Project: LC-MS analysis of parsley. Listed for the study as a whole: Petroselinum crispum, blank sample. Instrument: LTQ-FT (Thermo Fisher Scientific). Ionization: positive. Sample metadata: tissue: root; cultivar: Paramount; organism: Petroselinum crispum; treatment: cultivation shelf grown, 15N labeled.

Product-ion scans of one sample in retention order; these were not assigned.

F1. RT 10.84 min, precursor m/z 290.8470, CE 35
Dominant (>50%): 206.881

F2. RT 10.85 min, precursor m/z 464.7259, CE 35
Dominant (>50%): 380.804

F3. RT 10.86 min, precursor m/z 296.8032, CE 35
Dominant (>50%): 212.823

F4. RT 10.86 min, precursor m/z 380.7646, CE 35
Dominant (>50%): 296.829

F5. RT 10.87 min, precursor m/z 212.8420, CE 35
Minor (4-15%): 126.902
Dominant (>50%): 195.269

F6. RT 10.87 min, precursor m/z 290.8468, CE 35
Dominant (>50%): 206.847

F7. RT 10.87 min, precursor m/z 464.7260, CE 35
Dominant (>50%): 380.781

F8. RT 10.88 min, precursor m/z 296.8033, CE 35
Dominant (>50%): 212.844

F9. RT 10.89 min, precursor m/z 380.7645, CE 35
Dominant (>50%): 296.795

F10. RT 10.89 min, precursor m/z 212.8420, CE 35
Major (15-50%): 157.136 171.132
Dominant (>50%): 145.134 159.210 169.157 195.081

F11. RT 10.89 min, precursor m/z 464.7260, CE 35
Dominant (>50%): 380.811

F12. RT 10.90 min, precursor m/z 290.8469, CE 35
Dominant (>50%): 206.820

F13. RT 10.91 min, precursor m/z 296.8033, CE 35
Dominant (>50%): 212.836

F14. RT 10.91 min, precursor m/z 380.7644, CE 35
Dominant (>50%): 296.764

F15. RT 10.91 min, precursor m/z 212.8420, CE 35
Dominant (>50%): 126.868 153.137 155.192 171.185

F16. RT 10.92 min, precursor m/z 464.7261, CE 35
Dominant (>50%): 380.742

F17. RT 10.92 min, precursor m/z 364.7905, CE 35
Major (15-50%): 212.851 296.848
Dominant (>50%): 280.814

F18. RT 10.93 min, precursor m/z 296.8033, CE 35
Dominant (>50%): 212.869

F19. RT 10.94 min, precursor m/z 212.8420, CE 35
Dominant (>50%): 130.837 165.759

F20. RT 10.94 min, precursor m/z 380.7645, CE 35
Dominant (>50%): 296.826

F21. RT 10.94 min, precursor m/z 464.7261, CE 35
Dominant (>50%): 380.790

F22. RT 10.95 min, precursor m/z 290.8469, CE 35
Dominant (>50%): 206.927

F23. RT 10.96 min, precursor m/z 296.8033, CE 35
Dominant (>50%): 212.857

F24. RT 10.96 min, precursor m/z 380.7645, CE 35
Dominant (>50%): 296.827

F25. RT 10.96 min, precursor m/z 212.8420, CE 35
Dominant (>50%): 68.932 106.944 153.064

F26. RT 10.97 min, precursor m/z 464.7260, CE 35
Dominant (>50%): 380.766

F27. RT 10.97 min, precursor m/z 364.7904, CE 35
Major (15-50%): 212.836 296.804
Dominant (>50%): 280.912

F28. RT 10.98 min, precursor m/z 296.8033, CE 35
Dominant (>50%): 212.825

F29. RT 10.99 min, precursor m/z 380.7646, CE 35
Dominant (>50%): 296.824

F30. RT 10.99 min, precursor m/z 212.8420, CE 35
Dominant (>50%): 121.278 153.054

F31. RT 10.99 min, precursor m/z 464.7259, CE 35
Dominant (>50%): 380.739

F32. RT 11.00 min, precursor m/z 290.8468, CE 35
Dominant (>50%): 206.851

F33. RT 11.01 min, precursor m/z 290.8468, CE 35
Dominant (>50%): 206.858

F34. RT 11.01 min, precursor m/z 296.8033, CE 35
Dominant (>50%): 212.844

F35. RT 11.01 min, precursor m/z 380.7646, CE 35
Dominant (>50%): 296.793

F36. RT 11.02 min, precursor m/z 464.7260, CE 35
Dominant (>50%): 380.780

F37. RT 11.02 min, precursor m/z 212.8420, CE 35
Dominant (>50%): 127.052 153.038 170.838

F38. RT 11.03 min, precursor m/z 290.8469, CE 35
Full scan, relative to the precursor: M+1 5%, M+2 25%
Dominant (>50%): 206.822

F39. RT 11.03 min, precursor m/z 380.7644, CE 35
Dominant (>50%): 296.919

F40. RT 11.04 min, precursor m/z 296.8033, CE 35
Dominant (>50%): 212.822

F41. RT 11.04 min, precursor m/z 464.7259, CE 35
Dominant (>50%): 380.782

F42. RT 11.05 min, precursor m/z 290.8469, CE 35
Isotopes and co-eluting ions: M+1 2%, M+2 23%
Dominant (>50%): 206.859

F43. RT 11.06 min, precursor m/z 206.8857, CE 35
Dominant (>50%): 122.862

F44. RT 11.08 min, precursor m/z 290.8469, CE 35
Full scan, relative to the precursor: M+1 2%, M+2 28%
Dominant (>50%): 206.878

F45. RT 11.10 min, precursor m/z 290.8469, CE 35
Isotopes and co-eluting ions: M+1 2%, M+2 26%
Dominant (>50%): 206.833

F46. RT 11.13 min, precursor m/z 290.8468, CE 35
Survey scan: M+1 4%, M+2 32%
Dominant (>50%): 206.817

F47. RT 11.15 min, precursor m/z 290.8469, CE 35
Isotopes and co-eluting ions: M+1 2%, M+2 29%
Dominant (>50%): 206.821

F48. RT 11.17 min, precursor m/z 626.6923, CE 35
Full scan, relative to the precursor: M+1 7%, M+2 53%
Minor (4-15%): 458.481 459.135 580.268
Dominant (>50%): 542.825

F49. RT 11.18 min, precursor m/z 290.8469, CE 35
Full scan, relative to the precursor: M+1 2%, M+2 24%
Dominant (>50%): 206.836

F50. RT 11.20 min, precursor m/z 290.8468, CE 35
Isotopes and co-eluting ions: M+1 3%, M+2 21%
Dominant (>50%): 206.919

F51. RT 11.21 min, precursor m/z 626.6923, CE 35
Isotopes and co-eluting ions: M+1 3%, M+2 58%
Trace (<4%): 603.460
Minor (4-15%): 290.891 458.074 580.494 581.125
Major (15-50%): 458.732 542.176
Dominant (>50%): 542.851

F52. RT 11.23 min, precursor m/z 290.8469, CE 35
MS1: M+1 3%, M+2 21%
Dominant (>50%): 206.845

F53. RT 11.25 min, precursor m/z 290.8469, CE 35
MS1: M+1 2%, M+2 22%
Dominant (>50%): 206.829

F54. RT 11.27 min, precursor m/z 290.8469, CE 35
Dominant (>50%): 206.850

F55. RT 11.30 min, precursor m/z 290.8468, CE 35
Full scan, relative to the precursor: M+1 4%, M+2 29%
Dominant (>50%): 206.958

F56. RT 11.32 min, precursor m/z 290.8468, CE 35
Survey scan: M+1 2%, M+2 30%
Dominant (>50%): 206.838

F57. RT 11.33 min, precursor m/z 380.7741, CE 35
Minor (4-15%): 212.921
Major (15-50%): 334.743
Dominant (>50%): 296.750

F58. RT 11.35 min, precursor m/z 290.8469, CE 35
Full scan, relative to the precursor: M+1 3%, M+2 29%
Dominant (>50%): 206.804

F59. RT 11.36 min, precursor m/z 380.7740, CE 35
Major (15-50%): 212.837 334.881
Dominant (>50%): 296.867

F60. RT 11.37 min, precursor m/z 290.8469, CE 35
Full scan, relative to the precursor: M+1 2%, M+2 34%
Dominant (>50%): 206.832

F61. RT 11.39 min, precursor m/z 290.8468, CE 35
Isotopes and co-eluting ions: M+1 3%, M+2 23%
Dominant (>50%): 206.882

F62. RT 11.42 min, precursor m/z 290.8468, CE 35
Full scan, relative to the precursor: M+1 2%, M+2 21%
Dominant (>50%): 206.847

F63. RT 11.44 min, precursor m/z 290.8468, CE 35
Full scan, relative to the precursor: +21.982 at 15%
Dominant (>50%): 206.845

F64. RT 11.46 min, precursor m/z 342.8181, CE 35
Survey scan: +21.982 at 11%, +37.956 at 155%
Minor (4-15%): 183.077 198.868 244.078 256.851 258.067 271.020 295.220 296.125 315.151
Major (15-50%): 206.982 212.892 312.928 325.112
Dominant (>50%): 214.914 258.928 282.991 296.969 324.347

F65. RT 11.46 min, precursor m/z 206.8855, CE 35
Dominant (>50%): 122.870

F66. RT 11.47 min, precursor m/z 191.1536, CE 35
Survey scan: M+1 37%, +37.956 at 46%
Minor (4-15%): 85.031
Major (15-50%): 61.015
Dominant (>50%): 131.010

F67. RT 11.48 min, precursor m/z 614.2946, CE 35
Minor (4-15%): 478.761 479.993 480.955 495.812 497.711 508.111 515.996 525.795 552.720 568.419 569.193 590.455
Major (15-50%): 529.926 558.724 567.697 595.807 596.852
Dominant (>50%): 530.891

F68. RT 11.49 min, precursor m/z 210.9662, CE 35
Dominant (>50%): 192.916

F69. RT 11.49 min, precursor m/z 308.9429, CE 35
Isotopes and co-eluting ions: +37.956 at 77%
Minor (4-15%): 290.297 291.097
Major (15-50%): 174.863
Dominant (>50%): 210.922

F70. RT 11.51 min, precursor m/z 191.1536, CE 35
Minor (4-15%): 84.986
Major (15-50%): 60.993
Dominant (>50%): 131.024

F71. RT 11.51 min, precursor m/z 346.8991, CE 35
Minor (4-15%): 328.914
Dominant (>50%): 212.836

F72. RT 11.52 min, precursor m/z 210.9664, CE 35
Dominant (>50%): 192.900

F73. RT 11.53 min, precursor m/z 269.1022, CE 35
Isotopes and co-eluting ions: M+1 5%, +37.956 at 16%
Minor (4-15%): 106.992 157.031 176.997 251.165
Dominant (>50%): 125.080 134.984 144.954

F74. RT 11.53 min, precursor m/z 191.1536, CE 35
Minor (4-15%): 84.999
Major (15-50%): 60.985
Dominant (>50%): 130.986
